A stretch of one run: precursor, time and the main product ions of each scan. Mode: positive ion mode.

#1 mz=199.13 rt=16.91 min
80.984 2 | 83.043 4 | 84.064 2 | 85.969 3 |
94.923 2 | 95.934 1 | 97.092 4 | 107.142 2 |
111.038 2 | 112.032 3 | 121.106 2 | 124.994 2 |
153.093 2 | 157.131 4 | 163.183 2 | 171.034 6 |
181.086 100 | 184.163 2

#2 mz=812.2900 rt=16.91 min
453.758 30 | 459.393 11 | 498.181 19 | 520.352 12 |
553.637 12 | 562.489 12 | 583.083 13 | 613.007 14 |
747.292 27 | 759.167 15 | 760.990 10 | 768.238 27 |
769.314 14 | 774.354 12 | 776.313 35 | 794.057 100 |
794.858 13 | 795.420 11

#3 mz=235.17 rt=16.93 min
149.044 4 | 151.176 3 | 156.931 2 | 159.110 2 |
161.085 5 | 163.159 4 | 165.091 7 | 173.051 2 |
175.160 22 | 176.987 7 | 179.091 11 | 189.140 13 |
191.138 26 | 193.053 13 | 199.146 6 | 207.209 9 |
217.074 100 | 217.835 4

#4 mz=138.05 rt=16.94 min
82.030 5 | 84.039 5 | 95.102 17 | 95.881 83 |
96.892 56 | 101.924 6 | 109.061 7 | 110.062 100 |
120.035 41 | 121.160 5

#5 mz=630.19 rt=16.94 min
398.055 7 | 437.501 6 | 466.323 6 | 483.541 8 |
491.180 8 | 527.326 7 | 548.676 6 | 551.503 7 |
566.944 7 | 583.944 7 | 584.703 13 | 585.334 10 |
594.200 12 | 595.168 11 | 610.984 19 | 611.527 31 |
612.180 100 | 612.995 13

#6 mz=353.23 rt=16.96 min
151.107 3 | 225.038 3 | 265.033 3 | 277.142 3 |
278.879 3 | 291.203 4 | 294.097 3 | 295.050 4 |
296.988 3 | 306.998 15 | 308.095 5 | 311.234 5 |
317.065 23 | 321.219 3 | 325.234 6 | 335.091 100 |
335.680 3 | 336.291 5

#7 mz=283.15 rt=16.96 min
134.054 7 | 149.137 7 | 159.050 3 | 177.013 6 |
201.810 3 | 205.010 46 | 211.100 6 | 218.999 4 |
221.087 4 | 223.070 94 | 225.204 6 | 226.995 5 |
237.158 20 | 241.195 6 | 247.232 21 | 255.237 9 |
265.078 100 | 265.937 3

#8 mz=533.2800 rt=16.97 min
249.163 7 | 266.994 12 | 405.051 9 | 451.461 6 |
453.180 4 | 469.195 5 | 470.177 5 | 471.285 4 |
475.064 4 | 479.319 4 | 486.145 5 | 487.193 13 |
489.258 9 | 497.231 23 | 498.264 4 | 514.305 7 |
515.143 100 | 516.212 7

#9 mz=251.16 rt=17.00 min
109.039 4 | 123.072 5 | 124.975 3 | 135.018 3 |
151.042 6 | 173.080 3 | 179.124 8 | 189.203 5 |
191.085 11 | 194.986 7 | 201.160 10 | 205.003 14 |
207.100 12 | 209.045 5 | 215.087 17 | 223.106 4 |
233.057 100 | 251.159 11

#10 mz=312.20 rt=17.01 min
225.223 3 | 240.956 3 | 248.298 3 | 249.202 8 |
253.122 3 | 254.071 6 | 256.018 4 | 258.259 5 |
267.012 39 | 268.286 3 | 269.210 8 | 270.087 7 |
276.166 14 | 280.152 5 | 281.231 6 | 284.038 11 |
294.128 100 | 295.048 27

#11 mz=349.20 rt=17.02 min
221.054 2 | 235.200 2 | 251.024 3 | 263.072 3 |
275.286 3 | 277.224 2 | 285.224 8 | 289.207 3 |
291.119 4 | 295.150 3 | 303.248 10 | 304.180 5 |
305.238 3 | 307.127 2 | 313.147 14 | 317.132 2 |
330.306 13 | 331.116 100

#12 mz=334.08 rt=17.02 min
231.279 4 | 253.189 4 | 256.178 4 | 261.185 4 |
269.159 13 | 273.237 8 | 287.018 7 | 288.154 31 |
289.177 17 | 290.322 10 | 291.092 4 | 297.143 23 |
298.148 14 | 305.741 4 | 306.380 6 | 315.059 61 |
316.130 100 | 316.999 22

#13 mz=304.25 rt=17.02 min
219.168 5 | 220.179 5 | 236.295 5 | 244.251 10 |
245.094 5 | 246.202 6 | 247.039 7 | 258.130 17 |
259.115 7 | 260.096 5 | 261.298 6 | 262.098 11 |
268.230 13 | 269.198 7 | 272.068 8 | 276.160 7 |
286.119 100 | 287.121 75

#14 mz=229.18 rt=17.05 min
109.082 3 | 114.961 1 | 135.124 1 | 148.894 1 |
150.981 4 | 155.126 1 | 169.058 3 | 171.127 1 |
173.057 3 | 175.075 27 | 183.063 5 | 187.031 8 |
187.857 2 | 193.063 100 | 197.046 1 | 201.040 8 |
211.051 78 | 212.019 2

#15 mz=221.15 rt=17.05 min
93.926 7 | 109.099 3 | 137.039 4 | 147.176 3 |
151.065 3 | 161.025 14 | 163.071 10 | 165.163 27 |
175.067 19 | 176.162 4 | 177.170 24 | 178.099 6 |
179.178 16 | 189.092 3 | 193.109 12 | 202.082 3 |
203.014 100 | 204.007 13

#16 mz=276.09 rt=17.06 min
137.975 5 | 163.106 10 | 187.091 7 | 199.067 6 |
202.099 6 | 215.950 19 | 216.780 6 | 220.146 9 |
229.170 6 | 230.109 18 | 231.179 14 | 233.023 6 |
240.131 6 | 243.251 6 | 248.201 30 | 257.018 20 |
258.083 100 | 259.327 5

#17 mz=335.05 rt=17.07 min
149.105 2 | 189.133 7 | 207.125 4 | 220.923 100 |
253.177 3 | 271.048 3 | 273.141 3 | 275.122 4 |
276.995 18 | 281.267 2 | 289.027 8 | 291.220 2 |
293.157 3 | 299.126 15 | 303.216 3 | 307.201 2 |
316.103 16 | 317.137 76

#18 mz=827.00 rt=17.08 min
418.250 6 | 478.586 13 | 507.264 7 | 534.137 7 |
591.152 9 | 597.403 10 | 607.402 6 | 617.402 5 |
628.503 8 | 645.831 11 | 681.475 12 | 748.379 14 |
770.643 7 | 783.267 20 | 790.339 53 | 791.234 34 |
808.078 100 | 809.148 66

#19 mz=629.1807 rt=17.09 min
440.985 5 | 460.390 11 | 464.982 8 | 479.329 7 |
493.152 9 | 567.233 6 | 570.003 10 | 574.660 7 |
579.190 8 | 582.345 6 | 583.110 15 | 584.369 6 |
592.293 6 | 593.055 19 | 596.631 7 | 610.385 24 |
611.150 100 | 611.704 15

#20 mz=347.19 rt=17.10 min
174.209 5 | 214.238 5 | 263.041 2 | 265.161 3 |
267.153 3 | 269.303 5 | 283.072 7 | 285.203 3 |
287.097 7 | 288.993 4 | 301.230 17 | 302.103 3 |
303.166 4 | 311.096 12 | 315.268 3 | 319.043 7 |
329.136 100 | 329.669 2

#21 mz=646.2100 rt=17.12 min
301.216 16 | 321.257 40 | 382.466 15 | 417.410 13 |
423.299 12 | 445.370 14 | 449.234 42 | 516.697 13 |
518.219 21 | 583.176 20 | 593.215 12 | 600.237 24 |
601.230 33 | 610.277 14 | 611.143 64 | 627.204 34 |
628.180 100 | 629.016 49

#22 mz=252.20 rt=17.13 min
126.047 4 | 152.102 5 | 191.164 5 | 192.106 12 |
193.132 7 | 194.008 10 | 206.007 12 | 207.109 80 |
208.089 7 | 209.249 9 | 209.987 9 | 210.866 4 |
216.084 8 | 216.936 5 | 219.972 5 | 224.236 6 |
234.056 100 | 235.199 19

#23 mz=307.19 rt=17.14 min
163.193 3 | 180.071 3 | 198.924 3 | 205.095 3 |
217.024 6 | 219.117 4 | 225.265 3 | 229.272 5 |
243.111 6 | 247.090 3 | 261.063 16 | 263.219 4 |
265.095 10 | 271.151 11 | 279.093 4 | 288.249 7 |
289.093 100 | 290.184 4

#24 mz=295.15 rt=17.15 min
182.909 3 | 217.102 5 | 221.227 5 | 223.044 9 |
231.142 3 | 233.167 3 | 235.054 9 | 237.236 8 |
241.071 67 | 248.228 3 | 249.051 16 | 251.147 6 |
253.020 6 | 259.076 16 | 266.929 3 | 276.189 7 |
277.082 100 | 278.175 3

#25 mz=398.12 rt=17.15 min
138.973 38 | 204.072 3 | 241.050 3 | 252.079 8 |
253.019 16 | 254.297 3 | 271.172 4 | 313.021 3 |
334.932 10 | 342.391 3 | 350.815 2 | 352.189 9 |
353.124 23 | 361.132 3 | 363.220 3 | 379.208 12 |
380.044 100 | 381.143 9

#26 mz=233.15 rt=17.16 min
123.056 9 | 133.026 5 | 137.056 5 | 145.118 4 |
159.080 6 | 161.094 6 | 163.060 7 | 173.065 26 |
174.074 5 | 174.980 24 | 177.074 9 | 187.033 29 |
189.074 16 | 191.052 54 | 196.992 8 | 205.132 31 |
215.065 100 | 216.094 8

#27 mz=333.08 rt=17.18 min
233.248 4 | 251.174 4 | 269.201 33 | 271.123 9 |
273.209 5 | 287.041 19 | 289.151 7 | 297.048 38 |
305.110 9 | 314.089 8 | 315.122 100

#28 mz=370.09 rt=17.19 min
139.016 58 | 243.147 7 | 306.235 4 | 307.039 9 |
308.114 6 | 308.936 9 | 310.203 7 | 316.216 4 |
323.242 4 | 324.195 9 | 325.041 20 | 326.230 6 |
333.144 7 | 335.141 5 | 341.109 7 | 351.215 52 |
352.291 100 | 353.131 18

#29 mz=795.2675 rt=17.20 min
239.256 7 | 525.356 15 | 539.921 17 | 603.125 7 |
688.472 21 | 713.339 12 | 715.300 19 | 717.051 15 |
733.340 7 | 749.222 15 | 751.133 13 | 759.243 59 |
760.365 7 | 762.798 18 | 774.916 8 | 776.394 23 |
777.211 100 | 778.737 8

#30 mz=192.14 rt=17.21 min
91.022 1 | 99.961 4 | 118.901 100 | 149.982 2 |
150.996 2 | 163.933 3 | 174.033 12 | 174.986 1 |
192.139 12

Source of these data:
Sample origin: Ircinia campana
Mass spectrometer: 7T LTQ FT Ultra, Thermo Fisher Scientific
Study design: Dissolved organic matter in reef seawater was profiled to test how sponge metabolism changes its composition. Seawater entering (inhalant) and exiting (exhalent) two Caribbean sponge species was compared with off reef seawater.
Material: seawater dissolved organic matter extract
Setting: near-shore hard bottom reef
Method: reverse phase LC, positive ESI, FT-ICR
Treatment: exhalent seawater
Project: MetaboLights MTBLS281 - GNPS Sponge exhalent seawater contains a unique chemical profile of dissolved organic matter
Repository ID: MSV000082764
